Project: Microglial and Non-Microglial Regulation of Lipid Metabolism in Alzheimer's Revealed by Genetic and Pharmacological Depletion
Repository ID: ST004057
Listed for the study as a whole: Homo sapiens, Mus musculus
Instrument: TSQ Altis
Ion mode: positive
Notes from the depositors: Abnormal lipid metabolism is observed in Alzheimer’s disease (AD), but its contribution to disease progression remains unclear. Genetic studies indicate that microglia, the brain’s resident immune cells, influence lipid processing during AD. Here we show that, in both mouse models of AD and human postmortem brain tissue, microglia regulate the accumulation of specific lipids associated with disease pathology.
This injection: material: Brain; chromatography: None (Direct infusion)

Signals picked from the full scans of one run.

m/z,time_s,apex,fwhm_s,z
996.0,307,1.2e5,8,-
603.1,308,2.1e5,253,-
851.0,308,1.9e5,18,-
626.1,308,1.7e5,5,-
986.1,308,9.6e4,19,-
880.0,309,1.9e5,10,-
686.2,309,1.7e5,12,-
876.8,309,1.6e5,4,-
822.1,309,1.5e5,256,-
890.2,309,1.5e5,30,-
842.7,310,2.2e5,10,-
665.2,310,1.8e5,6,-
833.9,310,1.7e5,12,-
959.3,310,1.4e5,15,1
934.2,310,1.3e5,6,-
957.2,310,9.8e4,260,-
624.8,311,2.2e5,3,-
657.8,311,1.6e5,4,-
773.7,311,1.6e5,7,-
985.4,311,9.3e4,7,-
861.0,311,1.9e5,6,-
759.9,311,1.9e5,9,-
620.4,311,1.8e5,10,-
855.1,311,1.8e5,8,-
864.2,311,1.7e5,7,-
718.9,311,1.3e5,12,-
763.1,312,2.1e5,11,-
990.2,312,2.1e5,8,-
721.6,312,1.7e5,14,-
944.0,312,1.5e5,14,-
878.7,312,1.5e5,6,-
874.7,312,1.3e5,14,-
990.9,312,1.2e5,13,-
987.2,312,9.7e4,7,-
759.0,313,2.2e5,10,-
804.9,313,1.9e5,8,-
832.8,313,1.8e5,11,-
749.7,313,1.7e5,7,-
907.6,313,1.6e5,6,-
978.7,313,1.5e5,25,-
843.1,313,1.3e5,8,-
885.6,314,1.9e5,22,-
928.9,314,1.3e5,10,-
939.3,314,1.3e5,32,-
698.9,315,1.2e5,8,-
964.5,315,1.0e5,9,-
976.1,315,9.4e4,13,-
821.1,315,9.0e4,8,-
921.0,315,8.2e4,9,-
985.7,315,1.5e5,6,-
956.3,315,1.4e5,38,-
898.9,315,1.0e5,10,-
690.7,316,1.6e5,15,-
603.9,316,1.6e5,7,-
832.2,316,1.6e5,10,-
685.1,317,2.2e5,13,-
624.3,317,1.9e5,6,-
923.0,317,1.7e5,6,1
995.1,317,1.2e5,10,-
993.5,317,1.2e5,26,-
728.0,318,1.8e5,6,-
867.4,318,1.7e5,38,-
744.7,318,1.6e5,13,-
983.3,318,1.6e5,6,-
872.0,318,1.4e5,30,-
885.3,318,9.7e4,8,-
862.7,319,2.1e5,10,-
602.2,319,1.7e5,17,-
962.3,319,1.7e5,9,1
921.8,319,1.6e5,14,-
714.1,319,1.6e5,7,-
926.9,319,1.9e5,7,-
674.5,319,1.9e5,32,-
876.7,319,1.6e5,14,-
821.9,319,1.4e5,6,-
981.2,319,1.2e5,6,-
991.6,319,1.1e5,4,-
734.9,320,1.9e5,10,-
886.7,320,1.8e5,33,-
993.0,320,1.6e5,6,-
733.8,320,1.4e5,6,-
911.6,320,1.4e5,28,-
847.1,320,1.3e5,6,-
858.1,320,1.3e5,20,-
689.7,321,1.6e5,6,-
605.7,321,1.6e5,6,-
967.8,321,1.3e5,15,1
983.9,321,1.3e5,10,-
648.3,322,2.1e5,10,-
761.2,322,1.9e5,16,-
613.0,322,1.7e5,8,-
907.7,322,1.7e5,14,-
933.4,322,1.3e5,14,-
704.0,323,2.2e5,4,-
996.4,323,1.9e5,6,-
807.2,323,1.9e5,8,-
730.9,323,1.7e5,10,-
719.1,323,1.6e5,9,-
907.1,323,1.6e5,11,-
965.6,323,1.4e5,30,-
988.9,323,1.0e5,13,-
878.2,323,2.0e5,9,-
731.9,323,2.0e5,9,-
610.3,323,1.8e5,24,-
751.7,323,1.6e5,10,-
941.8,323,1.5e5,30,-
965.0,323,1.4e5,20,-
894.8,323,1.3e5,5,-
910.3,323,1.3e5,10,-
926.2,323,1.2e5,10,-
935.3,323,1.2e5,12,-
978.5,324,2.1e5,4,-
614.0,324,2.0e5,10,-
879.7,324,1.9e5,25,-
856.3,324,1.5e5,9,-
900.3,324,1.2e5,3,-
988.2,324,1.1e5,14,-
998.7,325,1.9e5,4,-
953.0,325,1.7e5,7,-
626.9,325,1.6e5,8,-
719.9,325,1.5e5,18,-
903.2,325,1.4e5,7,-
894.0,325,1.4e5,10,-
625.9,325,1.3e5,6,-
962.8,325,1.3e5,10,-
906.3,325,1.3e5,8,-
985.4,325,1.1e5,15,-
716.2,326,2.1e5,14,-
635.8,326,2.0e5,12,-
707.1,326,2.0e5,20,-
891.4,326,2.0e5,10,-
837.2,326,1.9e5,6,-
924.9,326,1.2e5,7,-
604.7,327,2.1e5,10,-
748.0,327,1.8e5,15,-
882.0,327,1.5e5,3,-
945.0,327,1.4e5,5,-
960.3,327,1.2e5,5,-
950.0,327,1.1e5,6,-
827.0,327,2.1e5,10,-
648.9,327,1.8e5,7,-
628.4,327,1.8e5,17,-
620.5,327,1.8e5,40,-
860.4,327,1.8e5,20,-
610.0,327,1.8e5,6,-
677.5,327,1.7e5,9,-
888.7,327,1.6e5,10,-
961.4,327,1.6e5,6,-
857.2,327,1.5e5,11,-
879.3,327,1.4e5,7,-
980.2,327,1.2e5,9,-
992.1,327,1.0e5,18,-
970.1,327,9.0e4,9,-
897.5,328,1.9e5,23,-
850.8,328,1.9e5,6,-
688.4,328,1.7e5,12,-
759.0,328,1.6e5,11,-
893.2,328,1.3e5,13,-
932.4,328,1.2e5,10,-
632.7,328,9.1e4,5,-
655.1,329,2.1e5,14,-
773.7,329,2.0e5,14,-
994.2,329,1.6e5,6,-
625.7,329,1.5e5,13,-
665.9,329,1.3e5,10,-
964.2,329,1.0e5,6,-
627.3,330,2.2e5,66,-
703.0,330,2.0e5,11,-
778.0,330,1.8e5,5,-
715.0,330,1.6e5,6,-
704.0,330,1.5e5,6,-
991.4,330,1.1e5,16,-
823.6,331,2.0e5,15,-
709.9,331,1.7e5,7,-
989.5,331,1.7e5,39,-
688.8,331,1.7e5,4,-
721.7,331,1.5e5,8,-
617.9,331,1.4e5,6,-
671.0,331,1.2e5,6,-
972.9,331,1.2e5,28,-
802.2,331,2.0e5,11,-
663.3,331,1.9e5,22,-
847.8,331,1.8e5,14,-
706.0,331,1.7e5,6,-
959.0,331,1.2e5,10,-
941.2,331,1.2e5,4,-
995.5,332,1.9e5,11,-
865.3,332,1.7e5,13,-
917.7,332,1.5e5,7,-
912.6,332,1.3e5,6,-
673.9,333,1.5e5,9,-
899.9,333,1.3e5,26,-
611.2,334,2.1e5,24,-
643.8,334,2.1e5,10,-
952.5,334,2.1e5,18,1
659.8,334,1.7e5,13,-
934.6,334,1.6e5,22,-
653.8,334,1.6e5,10,-
863.1,334,1.4e5,12,-
664.7,334,1.4e5,23,-
